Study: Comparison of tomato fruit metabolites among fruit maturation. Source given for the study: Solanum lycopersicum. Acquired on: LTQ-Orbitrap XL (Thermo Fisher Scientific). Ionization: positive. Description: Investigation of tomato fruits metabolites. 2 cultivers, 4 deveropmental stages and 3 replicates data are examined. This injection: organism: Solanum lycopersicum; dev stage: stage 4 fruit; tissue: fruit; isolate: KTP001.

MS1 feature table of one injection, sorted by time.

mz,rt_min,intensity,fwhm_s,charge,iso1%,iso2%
102.091,0.22,9.4e5,9,-,-,-
102.091,0.38,9.3e5,19,-,-,-
102.091,0.50,9.5e5,20,-,-,-
158.003,0.60,4.2e5,26,-,-,-
110.008,0.66,6.7e5,4,-,-,-
151.034,0.66,4.2e5,9,-,-,-
167.013,0.70,1.3e6,4,-,-,-
151.035,0.72,3.4e7,5,1,6,1
110.009,0.72,3.3e7,4,1,5,20
268.948,0.72,1.3e6,6,-,-,-
382.928,0.72,1.1e6,5,-,-,-
105.003,0.72,8.3e5,4,1,13,23
410.923,0.72,7.1e5,5,1,37,48
384.926,0.72,6.9e5,5,1,27,20
284.047,0.72,6.9e5,6,1,22,26
423.955,0.72,6.0e5,5,1,45,60
383.929,0.72,5.5e5,5,-,-,-
269.949,0.72,5.0e5,5,-,-,-
270.945,0.72,4.0e5,6,-,-,-
110.009,0.74,4.7e7,4,1,3,14
223.989,0.74,1.4e7,6,1,26,27
156.014,0.74,6.4e6,6,1,4,13
111.010,0.74,6.3e6,6,1,5,4
170.066,0.74,6.0e6,6,1,6,15
125.986,0.74,5.6e6,6,1,3,-
152.036,0.74,4.2e6,6,1,8,6
128.019,0.74,3.9e6,6,1,3,14
182.963,0.74,2.8e6,6,-,-,-
239.967,0.74,2.8e6,6,1,13,13
265.016,0.74,2.5e6,6,1,22,27
242.000,0.74,2.4e6,6,1,28,28
129.040,0.74,2.3e6,4,1,4,13
198.940,0.74,1.8e6,6,1,11,12
200.973,0.74,1.7e6,6,-,-,-
132.998,0.74,1.6e6,6,1,9,13
243.020,0.74,1.2e6,6,1,26,29
184.960,0.74,8.9e5,6,1,15,-
171.067,0.74,8.7e5,6,-,-,-
157.015,0.74,7.9e5,6,1,13,-
183.963,0.74,6.6e5,6,-,-,-
171.992,0.74,6.1e5,6,-,-,-
129.020,0.74,5.5e5,6,-,-,-
201.974,0.74,5.4e5,6,-,-,-
175.045,0.74,5.0e5,6,-,-,-
123.040,0.74,4.9e5,5,-,-,-
202.971,0.74,4.6e5,6,-,-,-
312.920,0.74,4.2e5,6,-,-,-
169.046,0.74,4.0e5,6,-,-,-
147.050,0.74,4.0e5,6,-,-,-
130.965,0.74,3.7e5,6,-,-,-
102.034,0.74,3.6e5,5,-,-,-
114.988,0.76,1.9e6,4,1,3,17
148.116,0.76,5.9e5,4,-,-,-
112.087,0.76,3.6e5,6,-,-,-
146.165,0.78,2.3e6,10,1,9,-
156.077,0.78,1.6e6,11,-,-,-
203.223,0.78,4.7e5,5,-,-,-
160.181,0.78,4.5e5,10,1,9,-
174.896,0.80,1.1e6,4,-,-,-
336.949,0.80,4.9e5,4,-,-,-
256.982,0.83,2.3e6,4,-,-,-
209.957,0.83,1.6e6,5,-,-,-
189.160,0.83,1.5e6,6,1,8,-
261.928,0.83,1.1e6,4,-,-,-
112.896,0.83,1.1e6,4,-,-,-
147.076,0.83,9.8e5,5,-,-,-
130.050,0.83,7.3e5,5,-,-,-
164.074,0.83,4.5e5,7,-,-,-
194.033,0.83,4.4e5,5,-,-,-
185.032,0.85,8.8e6,3,1,5,7
175.119,0.85,3.6e6,6,1,5,-
167.022,0.85,3.3e6,3,1,5,-
148.060,0.85,2.2e6,4,-,-,-
223.972,0.85,2.0e6,5,-,-,-
171.017,0.85,1.1e6,5,-,-,-
168.006,0.85,8.2e5,6,-,-,-
393.981,0.85,6.9e5,4,-,-,-
224.986,0.85,6.8e5,4,-,-,-
104.107,0.87,1.6e7,6,1,6,-
147.076,0.87,1.3e7,3,-,-,-
175.144,0.87,5.8e5,6,-,-,-
142.027,0.87,4.1e5,5,-,-,-
186.016,0.87,4.1e5,6,-,-,-
104.071,0.88,5.6e7,5,1,4,-
104.107,0.88,1.5e7,5,1,6,-
219.027,0.88,1.3e7,7,1,6,8
130.050,0.90,1.2e7,3,-,-,-
381.079,0.90,1.1e7,6,1,14,6
102.055,0.90,2.0e6,6,-,-,-
490.177,0.90,1.4e6,6,1,18,-
120.066,0.90,1.3e6,6,-,-,-
446.187,0.90,6.5e5,5,-,-,-
266.123,0.90,5.5e5,6,1,11,-
249.037,0.90,5.5e5,6,-,-,-
118.085,0.90,4.1e5,8,-,-,-
203.150,0.90,4.1e5,3,-,-,-
723.196,0.90,4.1e5,3,-,-,-
129.066,0.90,3.8e5,7,-,-,-
138.055,0.92,3.9e7,5,1,7,-
116.071,0.92,4.8e6,5,1,8,-
131.118,0.92,6.0e5,3,-,-,-
161.092,0.92,4.2e5,6,-,-,-
286.092,0.92,3.9e5,3,-,-,-
260.053,0.92,3.8e5,5,-,-,-
104.071,0.94,3.1e7,9,-,-,-
148.060,0.94,2.4e7,8,1,5,1
130.086,0.94,6.7e6,5,1,6,-
308.091,0.94,3.3e6,5,1,11,5
134.045,0.94,3.1e6,7,1,5,20
348.070,0.94,2.0e6,5,1,10,-
112.051,0.94,2.0e6,5,-,-,-
244.093,0.94,1.9e6,5,-,-,-
256.082,0.94,1.7e6,5,1,11,-
119.016,0.94,1.6e6,5,-,-,-
124.039,0.94,1.1e6,5,-,-,-
106.050,0.94,7.4e5,3,-,-,-
134.063,0.94,4.7e5,3,-,-,-
179.049,0.94,4.0e5,3,-,-,-
175.108,0.94,3.9e5,3,-,-,-
346.047,0.94,3.7e5,3,-,-,-
130.050,0.96,2.7e7,8,1,5,-
230.990,0.96,2.1e7,8,1,6,6
102.055,0.96,2.8e6,11,-,-,-
120.066,0.96,2.1e6,8,1,3,-
133.032,0.96,1.5e6,8,1,6,-
163.060,0.96,7.9e5,21,1,8,-
147.073,0.96,4.5e5,5,-,-,-
423.017,0.96,3.7e5,7,-,-,-
284.099,0.96,3.6e5,8,-,-,-
109.032,0.96,3.5e5,6,-,-,-
118.086,0.98,1.8e7,8,1,8,-
165.055,0.98,2.2e6,6,1,9,-
145.050,0.98,1.0e6,11,-,-,-
116.034,0.98,8.7e5,16,-,-,-
136.076,0.98,8.1e5,7,-,-,-
106.050,0.98,7.1e5,11,-,-,-
183.085,0.98,6.5e5,5,-,-,-
121.065,0.98,6.4e5,7,-,-,-
147.076,1.00,2.8e7,9,1,6,1
130.050,1.00,2.7e7,8,1,6,-
132.102,1.00,1.5e6,5,-,-,-
146.081,1.00,4.8e5,30,1,15,-
101.071,1.00,4.2e5,11,-,-,-
133.061,1.02,1.9e6,15,1,5,-
268.946,1.02,1.5e6,11,1,7,16
460.973,1.02,9.1e5,11,1,13,13
611.062,1.02,4.3e5,14,-,-,-
148.060,1.04,2.4e7,9,-,-,-
147.076,1.04,2.4e7,3,-,-,-
134.045,1.04,3.1e6,13,-,-,-
132.102,1.07,1.3e7,13,-,-,-
104.071,1.07,8.1e6,6,-,-,-
138.055,1.07,3.6e6,8,-,-,-
360.150,1.11,4.1e5,15,-,-,-
118.086,1.13,4.1e6,9,-,-,-
104.071,1.15,3.9e6,7,-,-,-
325.113,1.15,4.2e5,15,1,11,-
118.086,1.17,4.8e6,8,-,-,-
145.050,1.19,8.6e5,8,1,8,-
180.087,1.23,7.1e5,15,-,-,-
198.097,1.23,4.9e5,14,1,9,-
177.039,1.23,3.7e5,7,-,-,-
130.086,1.25,1.8e6,5,1,7,-
145.050,1.25,8.8e5,8,1,8,-
112.051,1.27,8.9e5,6,-,-,-
244.093,1.27,7.1e5,6,-,-,-
127.039,1.27,7.1e5,30,-,-,-
150.058,1.29,1.2e7,4,1,5,5
308.091,1.29,9.5e6,6,1,11,4
193.034,1.29,8.9e6,6,1,6,1
230.990,1.29,6.5e6,8,1,6,8
175.024,1.29,6.3e6,4,1,6,-
348.070,1.29,5.4e6,5,1,9,-
133.032,1.29,3.6e6,4,1,5,3
148.043,1.29,3.0e6,5,1,5,5
104.053,1.29,1.5e6,5,-,-,-
129.018,1.29,1.2e6,6,-,-,-
147.029,1.29,1.1e6,6,-,-,-
179.049,1.29,9.0e5,6,-,-,-
189.123,1.29,4.0e5,5,1,10,-
402.088,1.29,4.0e5,6,-,-,-
130.050,1.31,2.0e7,4,1,6,1
132.102,1.31,1.6e7,5,-,-,-
210.061,1.31,1.2e7,7,1,6,1
322.077,1.31,1.7e6,6,1,11,-
123.047,1.31,6.1e5,6,-,-,-
106.069,1.31,5.2e5,6,-,-,-
170.081,1.31,5.0e5,5,-,-,-
130.050,1.33,2.0e7,5,1,6,1
259.092,1.33,1.6e6,5,-,-,-
166.072,1.33,5.0e5,6,1,8,-
102.091,1.35,7.7e5,38,-,-,-
245.077,1.37,1.1e6,6,-,-,-
182.081,1.39,2.4e6,6,-,-,-
113.035,1.39,1.2e6,6,1,4,-
132.102,1.41,6.0e7,4,1,6,-
165.055,1.41,1.4e6,5,-,-,-
324.129,1.41,1.3e6,9,1,14,-
136.076,1.43,1.0e6,4,1,19,-
374.108,1.43,3.7e5,7,-,-,-
132.100,1.45,1.1e6,8,-,-,-
132.099,1.45,1.0e6,11,-,-,-
182.081,1.46,1.9e7,8,1,0,1
165.055,1.46,6.1e6,7,1,10,-
136.076,1.46,2.1e6,6,1,9,-
183.085,1.46,1.9e6,8,1,5,-
319.150,1.46,3.6e5,8,-,-,-
121.065,1.48,1.1e6,5,-,-,-
188.055,1.48,4.1e5,11,-,-,-
132.102,1.50,7.7e7,10,1,0,-
133.105,1.50,5.1e6,8,1,3,-
176.092,1.50,9.3e5,7,1,7,-
294.118,1.52,3.6e5,6,-,-,-
138.091,1.54,1.4e6,8,1,10,-
132.108,1.54,3.6e5,12,-,-,-
121.065,1.56,2.8e6,7,1,9,-
136.062,1.58,2.3e6,4,-,-,-
268.104,1.62,3.1e7,8,1,11,1
136.062,1.62,3.8e6,6,1,5,-
269.101,1.62,5.4e5,9,1,9,-
102.091,1.69,8.2e5,5,-,-,-
152.057,1.71,2.2e6,5,-,-,-
118.086,1.73,6.9e5,10,-,-,-
102.091,1.80,9.0e5,15,-,-,-
284.099,1.82,6.1e6,11,1,10,1
152.057,1.82,5.2e6,7,1,5,-
115.039,1.82,6.8e5,7,-,-,-
130.050,1.84,1.6e6,16,-,-,-
118.086,1.84,6.1e5,19,-,-,-
168.088,1.86,6.9e5,10,1,7,-
104.071,1.86,5.3e5,14,-,-,-
127.039,1.86,4.3e5,32,1,9,-
277.092,1.88,1.2e6,12,1,12,-
115.039,1.90,9.8e5,9,1,5,-
315.048,1.90,3.6e5,12,1,14,-
132.102,1.98,2.3e6,17,-,-,-
102.055,2.00,3.9e5,76,1,5,-
102.091,2.03,8.7e5,21,-,-,-
160.076,2.03,4.3e5,28,-,-,-
148.060,2.05,6.7e5,43,-,-,-
130.050,2.14,1.5e6,21,-,-,-
160.076,2.14,1.1e6,7,-,-,-
145.050,2.14,5.3e5,50,-,-,-
104.071,2.14,4.8e5,19,-,-,-
132.102,2.18,1.6e6,9,-,-,-
102.091,2.25,8.6e5,28,-,-,-
118.086,2.31,4.0e5,21,-,-,-
120.081,2.33,2.1e6,5,-,-,-
166.086,2.37,1.9e7,4,-,-,-
160.076,2.37,4.4e6,12,1,11,-
177.102,2.37,2.2e6,12,1,12,-
132.102,2.39,1.5e6,20,-,-,-
121.084,2.41,1.4e6,7,-,-,-
121.084,2.43,2.5e6,8,-,-,-
166.082,2.45,1.2e6,7,1,10,-
166.083,2.45,1.2e6,8,1,10,-
120.078,2.45,5.6e5,6,-,-,-
166.094,2.45,4.2e5,15,1,11,-
149.060,2.47,1.5e6,6,-,-,-
166.086,2.49,1.0e8,7,1,0,-
120.081,2.49,3.9e7,10,1,0,-
131.049,2.49,6.0e5,7,1,15,-
167.090,2.51,1.0e7,11,1,4,-
331.165,2.51,5.6e5,14,1,23,-
121.084,2.54,3.7e6,12,1,4,-
149.060,2.54,1.7e6,9,1,10,-
103.054,2.54,6.5e5,14,1,9,-
166.086,2.56,1.1e8,11,1,0,-
120.081,2.60,4.3e7,10,-,-,-
167.090,2.60,1.0e7,14,1,4,-
166.092,2.60,6.1e5,15,-,-,-
121.084,2.67,2.1e6,8,-,-,-
166.086,2.69,5.2e7,6,-,-,-
130.050,2.69,1.0e6,8,-,-,-
120.081,2.71,1.0e7,7,-,-,-
149.060,2.71,3.7e5,9,-,-,-
127.039,2.77,3.8e5,5,-,-,-
102.091,2.82,9.1e5,16,-,-,-
130.050,2.84,1.1e6,13,1,7,-
120.081,2.86,1.8e6,8,-,-,-
132.102,2.86,1.1e6,11,-,-,-
145.050,2.86,4.4e5,23,-,-,-
104.071,2.93,4.2e5,75,-,-,-
195.088,2.93,3.6e5,33,-,-,-
132.102,3.08,9.0e5,12,-,-,-
102.091,3.16,8.7e5,15,-,-,-
130.050,3.33,1.1e6,20,-,-,-
127.039,3.33,3.9e5,24,-,-,-
102.091,3.41,9.8e5,15,-,-,-
145.050,3.46,4.6e5,27,-,-,-
102.091,3.54,7.7e5,14,-,-,-
359.104,3.54,4.2e5,26,1,12,6
220.118,3.54,3.9e5,24,1,8,-
122.096,3.59,7.0e5,11,1,9,-
166.086,3.59,6.0e5,93,-,-,-
127.039,3.59,4.6e5,10,-,-,-
102.091,3.61,8.7e5,7,-,-,-
122.096,3.61,7.1e5,9,1,8,-
105.070,3.61,6.3e5,7,1,10,-
132.102,3.64,6.9e5,9,-,-,-
130.050,3.71,9.5e5,9,-,-,-
102.091,3.82,9.6e5,23,-,-,-
130.050,3.87,9.9e5,11,-,-,-
145.050,3.87,4.6e5,32,-,-,-
127.039,3.90,3.7e5,32,-,-,-
130.050,4.14,9.3e5,16,-,-,-
129.055,4.17,3.6e5,11,1,5,-
102.091,4.20,9.5e5,19,-,-,-
145.050,4.25,4.0e5,19,-,-,-
129.055,4.34,5.2e5,12,1,8,-
291.107,4.40,6.0e5,24,1,16,-
127.039,4.43,3.6e5,30,-,-,-
129.055,4.46,5.1e5,18,1,8,7
130.050,4.60,8.8e5,14,-,-,-
145.050,4.63,3.6e5,16,-,-,-
102.091,4.81,8.7e5,9,-,-,-
382.171,4.93,6.6e5,16,1,16,-
220.118,4.93,5.4e5,16,1,8,-
145.050,5.05,3.7e5,23,-,-,-
102.091,5.11,1.0e6,12,-,-,-
102.091,5.16,1.1e6,11,-,-,-
193.134,5.21,2.1e6,13,1,11,1
102.091,5.29,9.1e5,8,-,-,-
130.050,5.35,9.7e5,45,-,-,-
145.050,5.35,4.1e5,21,-,-,-
127.039,5.35,3.7e5,18,-,-,-
205.097,5.56,4.3e6,5,-,-,-
145.050,5.56,3.6e5,12,-,-,-
188.071,5.60,9.6e6,6,-,-,-
102.091,5.60,9.3e5,14,-,-,-
146.060,5.62,4.3e5,6,-,-,-
102.091,5.70,8.9e5,9,-,-,-
188.071,5.76,1.8e7,17,1,0,1
205.097,5.80,2.0e7,19,1,12,1
188.071,5.80,1.7e7,6,1,12,-
409.187,5.80,1.1e6,14,1,22,3
146.060,5.80,6.6e5,16,1,9,-
284.197,5.82,7.7e5,29,1,17,-
130.050,6.03,8.0e5,11,-,-,-
145.050,6.03,3.6e5,25,1,12,-
207.149,6.05,5.9e5,20,1,14,-
102.091,6.12,1.0e6,35,-,-,-
446.250,6.19,3.6e5,16,1,22,-
251.139,6.22,6.4e6,16,1,14,1
130.050,6.22,7.6e5,13,-,-,-
267.170,6.26,9.7e5,17,1,14,-
394.164,6.28,5.5e5,21,1,17,5
130.050,6.59,8.1e5,20,-,-,-
144.081,6.64,1.4e6,8,-,-,-
144.081,6.74,2.3e6,9,1,11,-
161.107,6.74,8.2e5,16,1,11,-
102.091,6.83,1.1e6,27,-,-,-
130.050,6.89,8.0e5,13,-,-,-
265.155,6.89,5.3e5,18,1,15,-
102.091,6.94,1.1e6,22,-,-,-
298.097,6.94,6.9e5,11,1,13,5
130.050,7.05,7.6e5,19,-,-,-
254.186,7.17,4.8e5,16,1,17,-
401.114,7.52,4.5e5,18,1,15,4
295.129,7.61,5.0e5,19,1,16,-
416.239,7.67,7.8e5,18,1,20,-
102.091,7.72,1.1e6,17,-,-,-
130.050,7.72,8.0e5,13,-,-,-
346.150,7.85,5.0e6,16,1,16,1
130.050,7.85,7.2e5,9,-,-,-
165.055,7.94,4.5e5,15,1,9,-
362.144,7.97,2.6e6,17,1,16,2
102.091,7.99,9.6e5,6,-,-,-
102.091,8.16,1.1e6,17,-,-,-
130.050,8.19,7.4e5,18,-,-,-
266.162,8.22,4.0e5,12,2,32,-
102.091,8.27,9.9e5,13,-,-,-
102.091,8.33,1.1e6,16,-,-,-
325.092,8.33,5.5e5,19,1,18,-
362.144,8.38,1.9e6,16,1,18,1
450.197,8.48,2.0e6,14,1,19,2
102.091,8.48,1.1e6,20,-,-,-
130.050,8.65,7.4e5,20,-,-,-
102.091,8.70,1.0e6,12,-,-,-
265.143,8.73,1.2e6,15,1,16,2
445.207,8.73,6.5e5,15,1,24,3
427.196,8.73,6.3e5,13,1,25,-
462.233,8.76,7.3e5,15,1,24,2
102.091,8.81,1.1e6,31,-,-,-
344.134,8.84,4.7e6,18,1,17,1
165.055,8.84,6.0e5,18,1,8,-
102.091,9.00,1.2e6,10,-,-,-
130.050,9.06,7.0e5,57,-,-,-
450.197,9.18,1.1e6,13,1,21,2
325.113,9.18,3.6e5,17,1,14,-
362.181,9.20,1.1e6,15,1,16,-
183.102,9.20,6.5e5,15,1,13,-
102.091,9.23,9.8e5,15,-,-,-
343.102,9.40,5.0e5,15,1,16,-
325.092,9.40,4.6e5,20,1,16,-
163.039,9.43,3.8e5,15,1,10,-
430.228,9.46,7.3e5,13,1,19,-
181.050,9.46,3.8e5,15,1,11,-
102.091,9.51,1.2e6,20,-,-,-
265.155,9.56,4.5e6,13,1,14,1
